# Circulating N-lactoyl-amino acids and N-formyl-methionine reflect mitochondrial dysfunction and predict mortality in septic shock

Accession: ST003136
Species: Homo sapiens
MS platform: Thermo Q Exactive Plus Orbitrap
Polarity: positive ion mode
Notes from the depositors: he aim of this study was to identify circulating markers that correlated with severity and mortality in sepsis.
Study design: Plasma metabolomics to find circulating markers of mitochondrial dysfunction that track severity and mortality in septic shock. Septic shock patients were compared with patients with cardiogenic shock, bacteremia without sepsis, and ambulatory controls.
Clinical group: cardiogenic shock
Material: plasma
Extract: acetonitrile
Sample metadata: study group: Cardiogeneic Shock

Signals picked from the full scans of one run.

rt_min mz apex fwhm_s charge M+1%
4.19 270.006 4.3e4 8 - -
4.19 217.107 3.9e4 29 - -
4.19 258.109 3.7e4 8 - -
4.21 132.095 5.1e5 7 - -
4.21 246.108 4.8e5 7 1 11
4.21 446.259 3.1e5 5 - -
4.21 203.139 2.7e5 5 - -
4.21 135.003 2.5e5 15 - -
4.21 451.136 2.3e5 11 1 25
4.21 191.081 2.2e5 7 - -
4.21 82.945 1.5e5 31 - -
4.21 326.146 1.5e5 7 - -
4.21 574.306 1.3e5 5 - -
4.21 591.317 9.1e4 7 - -
4.21 173.092 7.8e4 11 - -
4.21 233.150 7.7e4 7 - -
4.21 325.967 6.9e4 5 - -
4.21 327.964 4.5e4 5 - -
4.21 361.165 4.5e4 8 - -
4.21 351.158 4.1e4 10 - -
4.21 187.071 4.0e4 8 - -
4.23 132.096 7.4e5 7 - -
4.23 402.233 3.0e5 5 - -
4.23 173.129 1.1e5 7 - -
4.23 223.021 9.3e4 7 - -
4.23 131.277 7.1e4 6 - -
4.23 530.280 6.0e4 5 - -
4.23 153.066 4.1e4 8 - -
4.23 787.602 4.0e4 21 - -
4.23 210.079 3.5e4 7 - -
4.25 80.948 3.5e5 31 - -
4.25 115.087 3.2e5 6 1 10
4.25 358.207 2.9e5 6 - -
4.25 263.102 2.3e5 5 - -
4.25 217.118 2.3e5 5 - -
4.25 234.024 1.9e5 8 - -
4.25 329.142 1.5e5 6 - -
4.25 363.126 9.3e4 5 - -
4.25 659.328 7.4e4 7 - -
4.25 291.983 7.2e4 6 - -
4.25 138.013 6.7e4 17 - -
4.25 75.031 5.8e4 5 - -
4.25 293.980 5.0e4 5 - -
4.25 495.236 4.3e4 5 - -
4.25 407.189 4.2e4 5 - -
4.25 122.097 3.8e4 29 - -
4.25 344.194 3.6e4 5 - -
4.25 468.236 3.4e4 5 - -
4.27 366.187 5.4e5 6 - -
4.27 103.050 2.2e5 7 - -
4.27 217.068 1.6e5 9 - -
4.27 188.092 1.4e5 6 - -
4.27 190.107 9.7e4 11 - -
4.27 286.114 5.4e4 10 - -
4.27 138.066 5.1e4 48 - -
4.27 142.061 4.7e4 19 - -
4.27 400.171 3.8e4 5 - -
4.27 189.179 3.8e4 25 - -
4.29 154.084 5.4e5 7 1 11
4.29 314.181 2.3e5 5 - -
4.29 674.375 1.9e5 4 - -
4.29 587.244 1.9e5 6 1 38
4.29 86.094 1.9e5 6 - -
4.29 235.092 1.8e5 6 - -
4.29 297.154 7.0e4 6 - -
4.29 227.088 5.5e4 7 - -
4.29 209.129 4.6e4 5 - -
4.29 86.088 3.7e4 6 - -
4.31 190.155 6.9e5 5 - -
4.31 176.029 5.3e5 5 - -
4.31 137.069 2.4e5 8 - -
4.31 132.066 1.6e5 7 - -
4.31 181.046 1.6e5 5 - -
4.31 90.055 1.5e5 10 - -
4.31 560.307 1.4e5 6 1 24
4.31 187.058 1.4e5 8 - -
4.31 132.052 1.3e5 7 - -
4.31 176.139 1.3e5 20 - -
4.31 565.262 1.2e5 6 - -
4.31 153.090 9.0e4 8 - -
4.31 192.102 8.2e4 7 - -
4.31 93.065 6.9e4 7 - -
4.31 640.368 6.4e4 5 - -
4.31 137.082 6.3e4 7 - -
4.31 315.033 4.8e4 6 - -
4.31 395.195 4.7e4 11 - -
4.31 371.032 4.6e4 6 - -
4.31 112.087 3.7e4 16 - -
4.31 331.226 3.7e4 5 - -
4.31 301.187 3.6e4 11 - -
4.33 289.041 4.1e5 7 1 10
4.33 283.033 3.1e5 8 1 10
4.33 245.077 2.5e5 7 - -
4.33 277.105 1.9e5 7 1 13
4.33 117.114 1.4e5 23 - -
4.33 209.056 7.8e4 5 - -
4.33 878.945 7.2e4 11 - -
4.33 255.123 6.4e4 8 - -
4.33 305.015 5.9e4 6 - -
4.33 147.047 5.8e4 5 - -
